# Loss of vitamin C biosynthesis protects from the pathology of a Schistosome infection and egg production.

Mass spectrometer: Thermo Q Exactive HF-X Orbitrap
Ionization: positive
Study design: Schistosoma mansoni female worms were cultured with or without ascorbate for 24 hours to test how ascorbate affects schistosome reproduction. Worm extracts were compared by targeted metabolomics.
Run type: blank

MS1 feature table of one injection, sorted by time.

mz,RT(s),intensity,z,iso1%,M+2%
471.305,143,1.5e5,-,-,-
526.429,143,1.1e5,-,-,-
89.059,143,9.4e4,-,-,-
531.406,143,8.7e4,-,-,-
131.162,143,7.2e4,-,-,-
92.057,143,6.9e4,-,-,-
190.050,143,5.9e4,-,-,-
556.440,143,4.9e4,-,-,-
452.393,143,4.9e4,-,-,-
441.319,143,4.4e4,-,-,-
87.100,144,1.5e5,-,-,-
284.185,144,1.4e5,-,-,-
124.075,144,1.1e5,-,-,-
634.450,144,9.8e4,-,-,-
250.190,144,8.6e4,-,-,-
424.361,144,8.0e4,-,-,-
193.158,144,7.6e4,-,-,-
213.113,144,7.6e4,-,-,-
166.097,146,4.8e5,-,-,-
98.096,146,2.1e5,-,-,-
288.252,146,1.2e5,-,-,-
610.182,146,7.7e4,-,-,-
322.077,146,6.1e4,-,-,-
416.214,147,5.3e4,-,-,-
484.383,147,5.2e4,-,-,-
213.148,147,5.2e4,-,-,-
96.044,148,4.2e5,-,-,-
496.419,148,6.2e4,-,-,-
206.991,148,6.0e4,-,-,-
160.096,148,4.3e4,-,-,-
502.372,150,2.6e5,-,-,-
298.346,150,1.6e5,-,-,-
313.175,150,1.2e5,-,-,-
99.091,150,1.0e5,-,-,-
226.216,150,8.9e4,-,-,-
127.086,150,8.5e4,-,-,-
254.247,150,8.3e4,-,-,-
787.602,150,6.0e4,-,-,-
192.122,150,4.6e4,-,-,-
165.113,151,4.7e5,-,-,-
246.133,151,3.1e5,-,-,-
370.294,151,1.5e5,-,-,-
761.586,151,1.1e5,-,-,-
202.143,151,1.0e5,-,-,-
269.210,151,7.3e4,-,-,-
205.105,151,4.3e4,-,-,-
212.089,152,1.1e5,-,-,-
193.133,152,1.0e5,-,-,-
248.058,152,7.4e4,-,-,-
165.102,152,6.8e4,-,-,-
102.055,152,6.0e4,-,-,-
338.159,152,5.5e4,-,-,-
678.468,154,1.3e5,-,-,-
202.107,154,6.9e4,-,-,-
271.166,154,6.7e4,-,-,-
223.168,154,5.8e4,-,-,-
72.044,154,5.5e4,-,-,-
330.299,155,1.7e5,-,-,-
201.204,155,1.1e5,-,-,-
152.948,155,8.9e4,-,-,-
193.162,155,8.1e4,-,-,-
180.102,155,6.9e4,-,-,-
245.212,155,6.5e4,-,-,-
251.200,155,5.3e4,-,-,-
468.388,156,8.0e4,-,-,-
169.133,156,7.5e4,-,-,-
734.567,156,7.2e4,-,-,-
75.063,156,5.8e4,-,-,-
459.349,156,5.3e4,-,-,-
213.052,157,1.2e5,-,-,-
279.092,157,1.1e5,-,-,-
503.376,157,8.0e4,-,-,-
245.099,157,7.2e4,-,-,-
274.237,158,1.4e5,-,-,-
365.206,158,1.0e5,-,-,-
89.107,158,7.2e4,-,-,-
352.009,158,6.1e4,-,-,-
103.956,159,2.4e5,-,-,-
315.042,159,2.3e5,-,-,-
317.041,159,1.1e5,-,-,-
400.243,159,9.8e4,-,-,-
394.351,159,8.3e4,-,-,-
114.055,159,5.9e4,-,-,-
200.200,160,9.9e5,-,-,-
233.914,160,6.7e5,-,-,-
235.912,160,6.3e5,-,-,-
120.080,160,2.8e5,-,-,-
131.081,160,2.1e5,-,-,-
147.055,160,1.8e5,-,-,-
272.194,160,1.7e5,-,-,-
155.081,160,1.6e5,-,-,-
358.979,160,1.3e5,-,-,-
326.843,160,1.2e5,-,-,-
300.700,160,1.2e5,-,-,-
303.272,160,1.2e5,-,-,-
272.102,160,9.6e4,-,-,-
123.055,162,1.0e6,-,-,-
369.180,162,2.4e5,-,-,-
257.149,162,2.2e5,-,-,-
324.844,162,2.2e5,-,-,-
